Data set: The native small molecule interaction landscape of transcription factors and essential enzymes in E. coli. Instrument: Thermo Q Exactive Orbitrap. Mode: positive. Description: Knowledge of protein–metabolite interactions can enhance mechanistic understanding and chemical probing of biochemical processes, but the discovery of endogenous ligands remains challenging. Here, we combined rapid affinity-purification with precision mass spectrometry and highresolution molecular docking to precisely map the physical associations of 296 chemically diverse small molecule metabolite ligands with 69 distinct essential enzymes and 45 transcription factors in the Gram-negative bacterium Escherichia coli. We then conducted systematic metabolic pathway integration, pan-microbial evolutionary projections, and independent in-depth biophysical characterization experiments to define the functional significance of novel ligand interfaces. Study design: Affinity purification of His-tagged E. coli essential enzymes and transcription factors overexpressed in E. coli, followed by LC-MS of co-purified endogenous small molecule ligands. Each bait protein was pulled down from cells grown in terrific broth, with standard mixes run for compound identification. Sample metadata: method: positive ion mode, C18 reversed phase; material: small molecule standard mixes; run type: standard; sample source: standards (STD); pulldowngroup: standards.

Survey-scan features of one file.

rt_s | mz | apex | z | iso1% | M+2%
255 | 295.191 | 8.4e5 | 1 | 19 | -
255 | 363.178 | 5.2e5 | 1 | 18 | -
255 | 371.161 | 4.4e5 | 1 | 24 | 10
256 | 265.180 | 5.9e5 | 1 | 18 | -
257 | 513.234 | 3.0e5 | 1 | 29 | -
258 | 252.102 | 2.3e6 | 1 | 17 | -
258 | 294.113 | 1.4e6 | 1 | 21 | -
258 | 415.212 | 1.2e6 | 1 | 27 | 4
258 | 428.198 | 9.5e5 | 1 | 28 | -
258 | 410.163 | 3.2e5 | 1 | 29 | -
260 | 293.175 | 1.5e6 | 1 | 19 | 2
260 | 195.102 | 5.4e5 | 1 | 12 | -
262 | 388.996 | 6.8e5 | 1 | 20 | 12
262 | 375.199 | 3.1e5 | 1 | 23 | -
262 | 403.012 | 3.0e5 | 1 | 19 | 14
263 | 285.040 | 7.4e5 | 1 | 18 | -
263 | 370.985 | 6.3e5 | 1 | 20 | -
264 | 325.201 | 7.6e5 | 1 | 18 | -
264 | 387.193 | 6.1e5 | 1 | 19 | -
265 | 237.149 | 8.7e5 | 1 | 16 | -
267 | 281.172 | 8.4e6 | 1 | 15 | 1
267 | 273.206 | 7.9e6 | 1 | 16 | 1
267 | 287.222 | 4.4e6 | 1 | 18 | 2
267 | 259.190 | 3.8e6 | 1 | 16 | -
267 | 331.120 | 3.4e6 | 1 | 17 | 7
267 | 195.174 | 1.7e6 | 1 | 14 | -
267 | 571.293 | 1.6e6 | 1 | 33 | 15
267 | 313.110 | 1.5e6 | 1 | 17 | 2
267 | 345.136 | 1.3e6 | 1 | 18 | 11
267 | 177.164 | 1.0e6 | 1 | 14 | -
267 | 227.201 | 8.1e5 | 1 | 14 | -
267 | 295.099 | 8.0e5 | 1 | 16 | -
267 | 223.169 | 7.2e5 | 1 | 15 | -
267 | 391.124 | 5.2e5 | 1 | 18 | 11
267 | 327.125 | 4.9e5 | 1 | 17 | 47
267 | 358.144 | 4.7e5 | 1 | 20 | -
267 | 241.180 | 4.6e5 | 1 | 15 | -
267 | 187.148 | 4.6e5 | 1 | 13 | -
267 | 205.159 | 3.7e5 | - | - | -
267 | 255.195 | 2.9e5 | - | - | -
